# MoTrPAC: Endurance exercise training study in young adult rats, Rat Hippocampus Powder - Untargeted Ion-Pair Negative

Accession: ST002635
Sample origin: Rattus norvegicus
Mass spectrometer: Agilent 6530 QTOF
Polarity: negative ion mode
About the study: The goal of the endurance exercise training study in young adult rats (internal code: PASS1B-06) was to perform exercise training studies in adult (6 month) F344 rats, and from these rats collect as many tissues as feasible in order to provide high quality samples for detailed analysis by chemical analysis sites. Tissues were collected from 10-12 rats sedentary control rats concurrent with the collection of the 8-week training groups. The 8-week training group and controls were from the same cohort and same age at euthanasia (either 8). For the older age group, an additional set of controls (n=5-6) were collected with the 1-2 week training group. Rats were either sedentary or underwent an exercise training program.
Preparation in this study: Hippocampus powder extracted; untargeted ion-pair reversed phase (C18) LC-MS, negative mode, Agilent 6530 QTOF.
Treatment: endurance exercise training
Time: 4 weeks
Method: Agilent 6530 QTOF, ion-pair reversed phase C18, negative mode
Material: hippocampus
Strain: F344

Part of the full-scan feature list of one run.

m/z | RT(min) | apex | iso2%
561.907 | 10.89 | 1.1e3 | -
587.980 | 10.89 | 1.1e3 | -
1078.929 | 10.91 | 2.4e3 | -
634.930 | 10.91 | 1.9e3 | -
1050.940 | 10.91 | 1.5e3 | -
1072.920 | 10.91 | 1.1e3 | -
788.047 | 10.92 | 9.0e2 | -
824.178 | 10.92 | 8.9e2 | -
612.947 | 10.94 | 2.9e3 | -
793.927 | 10.94 | 1.3e3 | -
768.180 | 10.94 | 1.0e3 | -
652.047 | 10.96 | 3.9e3 | -
804.886 | 10.96 | 1.4e3 | -
719.908 | 10.96 | 1.2e3 | -
674.027 | 10.99 | 1.3e3 | -
462.190 | 11.04 | 1.0e3 | -
663.048 | 11.06 | 1.1e3 | -
911.763 | 11.17 | 1.0e3 | -
379.296 | 11.19 | 1.1e3 | -
84.991 | 11.20 | 2.7e3 | -
194.989 | 11.20 | 2.4e3 | -
178.977 | 11.22 | 3.0e3 | -
112.986 | 11.22 | 2.8e3 | -
132.923 | 11.22 | 2.5e3 | -
443.183 | 11.22 | 1.9e3 | -
130.993 | 11.22 | 1.6e3 | -
1168.049 | 11.22 | 1.2e3 | 36
209.004 | 11.22 | 9.4e2 | -
327.196 | 11.24 | 2.8e3 | -
1146.068 | 11.25 | 2.9e3 | 33
226.995 | 11.27 | 1.9e3 | -
1082.169 | 11.27 | 1.1e3 | -
115.921 | 11.29 | 2.2e3 | -
838.126 | 11.29 | 1.2e3 | -
1149.076 | 11.29 | 8.9e2 | -
377.189 | 11.30 | 1.5e3 | -
1127.093 | 11.30 | 1.4e3 | 63
999.317 | 11.35 | 2.2e3 | -
892.071 | 11.35 | 1.2e3 | -
1015.000 | 11.35 | 1.1e3 | -
1106.274 | 11.35 | 1.1e3 | -
957.271 | 11.35 | 1.0e3 | -
889.029 | 11.35 | 9.5e2 | -
1182.632 | 11.35 | 9.5e2 | -
982.021 | 11.37 | 2.1e3 | -
908.043 | 11.37 | 1.5e3 | -
930.025 | 11.37 | 1.3e3 | -
886.058 | 11.37 | 1.1e3 | -
1084.296 | 11.37 | 9.4e2 | -
974.006 | 11.37 | 9.2e2 | -
259.000 | 11.39 | 1.1e3 | -
100.934 | 11.40 | 1.7e3 | -
1099.982 | 11.40 | 1.0e3 | -
937.058 | 11.45 | 1.2e3 | -
915.076 | 11.45 | 1.2e3 | -
852.086 | 11.47 | 1.8e3 | -
1022.035 | 11.49 | 1.3e3 | -
395.148 | 11.50 | 1.1e3 | -
910.150 | 11.52 | 1.7e3 | -
399.323 | 11.54 | 2.2e3 | -
369.238 | 11.54 | 1.0e3 | -
116.928 | 11.55 | 1.1e3 | -
131.946 | 11.55 | 1.1e3 | -
366.265 | 11.57 | 3.0e3 | -
372.214 | 11.57 | 2.4e3 | -
612.250 | 11.57 | 1.9e3 | -
339.302 | 11.57 | 1.2e3 | -
402.297 | 11.59 | 1.8e3 | -
477.184 | 11.65 | 2.1e3 | -
168.990 | 11.65 | 2.0e3 | -
825.296 | 11.74 | 1.1e3 | -
377.191 | 11.74 | 1.0e3 | -
357.312 | 11.80 | 1.2e3 | -
259.001 | 11.80 | 1.1e3 | -
486.876 | 11.84 | 1.6e3 | -
485.334 | 11.87 | 9.4e2 | -
244.986 | 11.90 | 2.0e3 | -
571.854 | 11.90 | 1.9e3 | -
180.990 | 11.90 | 1.1e3 | -
339.302 | 11.94 | 3.1e3 | -
403.301 | 11.94 | 1.6e3 | -
343.261 | 11.94 | 9.1e2 | -
509.192 | 11.97 | 1.3e3 | -
276.993 | 11.99 | 1.3e3 | -
1166.696 | 12.02 | 1.4e3 | -
741.809 | 12.04 | 1.8e3 | -
316.921 | 12.05 | 1.9e3 | -
826.787 | 12.07 | 2.0e3 | -
996.742 | 12.07 | 1.7e3 | -
1081.719 | 12.09 | 2.1e3 | -
656.831 | 12.09 | 1.9e3 | -
911.764 | 12.10 | 1.6e3 | -
808.598 | 12.10 | 1.1e3 | -
357.312 | 12.12 | 1.4e3 | -
432.271 | 12.14 | 2.8e3 | -
1141.342 | 12.14 | 2.5e3 | 39
836.151 | 12.14 | 1.4e3 | -
1163.324 | 12.14 | 1.4e3 | 64
401.899 | 12.17 | 1.6e3 | -
636.008 | 12.19 | 8.8e2 | -
59.015 | 12.20 | 3.1e3 | -
469.029 | 12.20 | 2.0e3 | -
143.992 | 12.20 | 1.4e3 | -
377.191 | 12.20 | 9.8e2 | -
115.921 | 12.22 | 2.1e3 | -
387.026 | 12.22 | 1.6e3 | -
472.004 | 12.22 | 1.3e3 | -
389.239 | 12.22 | 9.4e2 | -
550.964 | 12.24 | 9.2e2 | -
598.969 | 12.24 | 9.0e2 | -
587.005 | 12.25 | 1.9e3 | -
547.990 | 12.25 | 1.7e3 | -
551.033 | 12.25 | 1.4e3 | -
381.010 | 12.27 | 2.0e3 | -
430.330 | 12.27 | 1.8e3 | -
505.000 | 12.27 | 1.7e3 | -
456.997 | 12.27 | 1.6e3 | -
589.979 | 12.27 | 1.6e3 | -
627.021 | 12.27 | 1.5e3 | -
217.002 | 12.27 | 1.4e3 | -
629.994 | 12.27 | 1.4e3 | -
507.974 | 12.27 | 1.3e3 | -
785.007 | 12.27 | 8.9e2 | -
225.927 | 12.29 | 2.9e3 | -
545.016 | 12.29 | 2.3e3 | -
468.962 | 12.29 | 1.4e3 | -
538.999 | 12.29 | 1.4e3 | -
621.002 | 12.29 | 1.4e3 | -
583.962 | 12.29 | 1.4e3 | -
580.988 | 12.29 | 1.3e3 | -
422.997 | 12.29 | 1.3e3 | -
262.977 | 12.29 | 1.2e3 | -
730.620 | 12.29 | 1.1e3 | -
219.978 | 12.29 | 1.1e3 | -
662.992 | 12.29 | 1.1e3 | -
119.036 | 12.29 | 1.0e3 | -
367.332 | 12.29 | 9.6e2 | -
829.971 | 12.29 | 9.1e2 | -
463.013 | 12.30 | 2.6e3 | -
465.986 | 12.30 | 2.0e3 | -
498.985 | 12.30 | 1.2e3 | -
427.353 | 12.30 | 1.0e3 | -
299.008 | 12.32 | 1.2e3 | -
671.981 | 12.32 | 9.7e2 | -
510.947 | 12.32 | 9.1e2 | -
341.000 | 12.34 | 1.5e3 | -
395.881 | 12.34 | 1.0e3 | -
665.964 | 12.34 | 8.8e2 | -
669.007 | 12.35 | 1.3e3 | -
243.900 | 12.35 | 1.1e3 | -
592.953 | 12.35 | 9.9e2 | -
414.261 | 12.47 | 2.4e3 | -
309.000 | 12.52 | 9.6e2 | -
924.128 | 12.54 | 8.9e2 | -
294.981 | 12.55 | 1.1e3 | -
820.769 | 12.55 | 9.7e2 | -
316.924 | 12.62 | 1.3e3 | -
627.029 | 12.62 | 1.2e3 | -
905.746 | 12.62 | 9.3e2 | -
512.267 | 12.64 | 1.8e3 | -
705.018 | 12.67 | 9.4e2 | -
545.025 | 12.69 | 1.1e3 | -
587.021 | 12.70 | 1.0e3 | -
1075.701 | 12.72 | 9.2e2 | -
671.023 | 12.73 | 1.0e3 | -
339.301 | 12.75 | 1.0e3 | -
683.038 | 12.75 | 9.4e2 | -
707.027 | 12.75 | 9.2e2 | -
593.026 | 12.77 | 1.1e3 | -
669.027 | 12.77 | 1.0e3 | -
633.023 | 12.77 | 9.8e2 | -
625.042 | 12.78 | 1.0e3 | -
611.024 | 12.78 | 1.0e3 | -
673.038 | 12.78 | 9.4e2 | -
687.044 | 12.80 | 1.0e3 | -
607.030 | 12.80 | 9.8e2 | -
809.024 | 12.80 | 9.0e2 | -
659.036 | 12.82 | 1.2e3 | -
474.234 | 12.83 | 1.2e3 | -
619.014 | 12.83 | 9.2e2 | -
629.028 | 12.85 | 1.0e3 | -
795.044 | 12.85 | 9.7e2 | -
575.029 | 12.85 | 9.5e2 | -
651.036 | 12.87 | 9.6e2 | -
474.978 | 12.87 | 9.6e2 | -
621.033 | 12.87 | 9.3e2 | -
581.037 | 12.87 | 9.2e2 | -
743.035 | 12.87 | 9.0e2 | -
759.028 | 12.87 | 8.9e2 | -
663.035 | 12.88 | 1.4e3 | -
425.338 | 12.88 | 1.4e3 | -
669.043 | 12.88 | 1.3e3 | -
627.036 | 12.88 | 1.2e3 | -
709.031 | 12.88 | 1.2e3 | -
563.032 | 12.88 | 1.1e3 | -
507.376 | 12.88 | 1.1e3 | -
577.026 | 12.88 | 9.3e2 | -
649.029 | 12.90 | 1.1e3 | -
131.945 | 12.90 | 1.0e3 | -
505.005 | 12.92 | 1.1e3 | -
545.029 | 12.92 | 9.0e2 | -
401.338 | 12.93 | 1.6e3 | -
390.001 | 12.93 | 1.2e3 | -
687.051 | 12.93 | 1.1e3 | -
679.047 | 12.93 | 1.1e3 | -
831.049 | 12.93 | 9.9e2 | -
641.027 | 12.95 | 1.0e3 | -
655.052 | 12.95 | 1.0e3 | -
605.028 | 12.95 | 9.9e2 | -
653.040 | 12.97 | 1.2e3 | -
667.033 | 12.97 | 1.2e3 | -
701.038 | 12.97 | 1.2e3 | -
737.056 | 12.97 | 1.2e3 | -
563.015 | 12.97 | 1.1e3 | -
555.353 | 12.98 | 1.4e3 | -
868.061 | 12.98 | 1.4e3 | -
607.037 | 12.98 | 1.1e3 | -
731.022 | 12.98 | 1.1e3 | -
678.010 | 12.98 | 1.1e3 | -
775.034 | 12.98 | 1.0e3 | -
558.328 | 13.00 | 2.3e3 | -
663.024 | 13.00 | 1.3e3 | -
725.044 | 13.00 | 1.3e3 | -
891.051 | 13.00 | 1.3e3 | -
953.042 | 13.00 | 1.2e3 | -
637.034 | 13.00 | 1.1e3 | -
225.929 | 13.00 | 1.0e3 | -
571.030 | 13.00 | 9.5e2 | -
807.036 | 13.00 | 9.2e2 | -
881.034 | 13.00 | 9.1e2 | -
751.036 | 13.02 | 1.3e3 | -
661.027 | 13.02 | 1.3e3 | -
603.031 | 13.02 | 1.3e3 | -
1149.107 | 13.02 | 1.0e3 | -
685.036 | 13.03 | 1.4e3 | -
675.038 | 13.03 | 1.4e3 | -
683.039 | 13.03 | 1.3e3 | -
623.041 | 13.03 | 1.1e3 | -
869.063 | 13.03 | 9.7e2 | -
632.028 | 13.03 | 9.7e2 | -
541.025 | 13.03 | 9.4e2 | -
759.042 | 13.05 | 1.5e3 | -
551.032 | 13.05 | 1.4e3 | -
783.041 | 13.05 | 1.2e3 | -
704.050 | 13.05 | 1.0e3 | -
849.055 | 13.05 | 1.0e3 | -
857.059 | 13.05 | 9.8e2 | -
644.033 | 13.05 | 9.3e2 | -
681.032 | 13.07 | 1.9e3 | -
669.028 | 13.07 | 1.5e3 | -
595.030 | 13.07 | 1.5e3 | -
649.020 | 13.07 | 1.2e3 | -
656.060 | 13.07 | 1.0e3 | -
659.043 | 13.08 | 1.6e3 | -
723.038 | 13.08 | 1.6e3 | -
579.025 | 13.08 | 1.5e3 | -
795.045 | 13.08 | 1.5e3 | -
627.028 | 13.08 | 1.4e3 | -
749.041 | 13.08 | 1.4e3 | -
615.034 | 13.08 | 1.3e3 | -
753.036 | 13.08 | 1.3e3 | -
917.056 | 13.08 | 1.0e3 | -
559.026 | 13.08 | 9.5e2 | -
877.030 | 13.08 | 9.5e2 | -
551.025 | 13.10 | 1.9e3 | -
733.050 | 13.10 | 1.4e3 | -
629.040 | 13.10 | 1.3e3 | -
863.052 | 13.10 | 1.0e3 | -
650.037 | 13.10 | 9.8e2 | -
692.037 | 13.10 | 8.8e2 | -
563.026 | 13.12 | 2.1e3 | -
727.025 | 13.12 | 1.6e3 | -
643.033 | 13.12 | 1.6e3 | -
100.934 | 13.12 | 1.2e3 | -
821.056 | 13.12 | 1.2e3 | -
919.046 | 13.12 | 1.2e3 | -
883.051 | 13.12 | 1.1e3 | -
614.021 | 13.12 | 1.0e3 | -
636.019 | 13.12 | 9.8e2 | -
251.096 | 13.12 | 9.5e2 | -
680.028 | 13.12 | 9.2e2 | -
529.029 | 13.12 | 8.9e2 | -
687.039 | 13.13 | 1.8e3 | -
671.041 | 13.13 | 1.6e3 | -
757.040 | 13.13 | 1.5e3 | -
765.042 | 13.13 | 1.5e3 | -
655.044 | 13.13 | 1.4e3 | -
617.040 | 13.13 | 1.3e3 | -
769.039 | 13.13 | 1.3e3 | -
581.031 | 13.13 | 1.2e3 | -
775.046 | 13.13 | 1.2e3 | -
378.154 | 13.15 | 3.3e3 | -
356.172 | 13.15 | 3.0e3 | -
707.038 | 13.15 | 1.7e3 | -
673.034 | 13.15 | 1.4e3 | -
777.041 | 13.15 | 1.4e3 | -
813.058 | 13.15 | 1.1e3 | -
577.036 | 13.15 | 1.1e3 | -
851.029 | 13.15 | 1.1e3 | -
626.048 | 13.15 | 1.0e3 | -
654.036 | 13.15 | 1.0e3 | -
732.029 | 13.15 | 1.0e3 | -
786.047 | 13.15 | 9.4e2 | -
293.177 | 13.17 | 2.8e3 | -
551.031 | 13.17 | 2.1e3 | -
375.179 | 13.17 | 1.9e3 | -
633.033 | 13.17 | 1.8e3 | 79
789.024 | 13.17 | 1.7e3 | -
749.054 | 13.17 | 1.7e3 | -
460.157 | 13.17 | 1.2e3 | -
909.047 | 13.17 | 1.1e3 | -
225.926 | 13.17 | 1.1e3 | -
533.021 | 13.17 | 1.1e3 | -
644.028 | 13.17 | 9.8e2 | -
873.043 | 13.18 | 1.6e3 | -
793.052 | 13.18 | 1.6e3 | -
619.041 | 13.18 | 1.6e3 | -
583.032 | 13.18 | 1.5e3 | -
649.043 | 13.18 | 1.3e3 | -
603.040 | 13.18 | 1.1e3 | -
585.028 | 13.18 | 1.1e3 | -
505.017 | 13.18 | 9.8e2 | -
728.029 | 13.18 | 8.9e2 | -
677.044 | 13.20 | 1.7e3 | -
587.020 | 13.20 | 1.6e3 | -
849.043 | 13.20 | 1.4e3 | -
985.000 | 13.20 | 1.3e3 | -
891.040 | 13.20 | 1.3e3 | -
927.066 | 13.20 | 1.3e3 | -
561.033 | 13.20 | 1.2e3 | -
525.028 | 13.20 | 9.4e2 | -
792.059 | 13.20 | 9.1e2 | -
612.033 | 13.20 | 9.0e2 | -
569.026 | 13.22 | 1.9e3 | -
645.038 | 13.22 | 1.7e3 | -
829.051 | 13.22 | 1.4e3 | -
661.043 | 13.22 | 1.4e3 | -
708.039 | 13.22 | 9.9e2 | -
977.058 | 13.22 | 9.9e2 | -
531.029 | 13.22 | 9.4e2 | -
549.022 | 13.22 | 9.1e2 | -
735.034 | 13.23 | 1.8e3 | -
763.052 | 13.23 | 1.8e3 | -
711.041 | 13.23 | 1.6e3 | -
691.037 | 13.23 | 1.6e3 | -
853.037 | 13.23 | 1.5e3 | -
895.052 | 13.23 | 1.4e3 | -
605.032 | 13.23 | 1.4e3 | -
913.046 | 13.23 | 1.3e3 | -
881.039 | 13.23 | 1.2e3 | -
553.031 | 13.23 | 1.0e3 | -
654.049 | 13.23 | 9.5e2 | -
668.045 | 13.23 | 9.2e2 | -
705.046 | 13.25 | 2.5e3 | -
783.054 | 13.25 | 1.8e3 | -
717.044 | 13.25 | 1.7e3 | -
897.053 | 13.25 | 1.4e3 | -
579.034 | 13.25 | 1.4e3 | -
658.027 | 13.25 | 1.3e3 | -
808.045 | 13.25 | 9.7e2 | -
665.039 | 13.27 | 2.3e3 | -
601.031 | 13.27 | 1.9e3 | -
615.031 | 13.27 | 1.6e3 | -
793.040 | 13.27 | 1.6e3 | -
575.028 | 13.27 | 1.4e3 | -
628.042 | 13.27 | 1.3e3 | -
513.994 | 13.27 | 1.3e3 | -
939.055 | 13.27 | 1.3e3 | -
790.038 | 13.27 | 9.3e2 | -
593.030 | 13.28 | 1.8e3 | -
671.046 | 13.28 | 1.7e3 | -
617.020 | 13.28 | 1.6e3 | -
700.024 | 13.28 | 1.1e3 | -
848.033 | 13.28 | 1.0e3 | -
632.032 | 13.28 | 9.8e2 | -
714.050 | 13.28 | 9.4e2 | -
689.038 | 13.30 | 2.1e3 | -
657.038 | 13.30 | 1.9e3 | -
625.030 | 13.30 | 1.8e3 | -
595.032 | 13.30 | 1.7e3 | -
652.036 | 13.30 | 1.3e3 | -
925.050 | 13.30 | 1.1e3 | -
509.021 | 13.30 | 1.0e3 | -
1013.046 | 13.30 | 9.6e2 | -
916.075 | 13.30 | 9.1e2 | -
774.036 | 13.30 | 8.9e2 | -
805.041 | 13.32 | 2.3e3 | -
711.030 | 13.32 | 2.0e3 | -
907.041 | 13.32 | 1.5e3 | -
921.056 | 13.32 | 1.5e3 | -
879.059 | 13.32 | 1.5e3 | -
617.031 | 13.32 | 1.4e3 | -
555.022 | 13.32 | 1.1e3 | -
933.045 | 13.32 | 1.0e3 | -
961.060 | 13.32 | 1.0e3 | -
601.322 | 13.32 | 9.6e2 | -
752.054 | 13.32 | 9.3e2 | -
813.044 | 13.33 | 2.5e3 | -
703.039 | 13.33 | 2.4e3 | -
861.047 | 13.33 | 2.0e3 | -
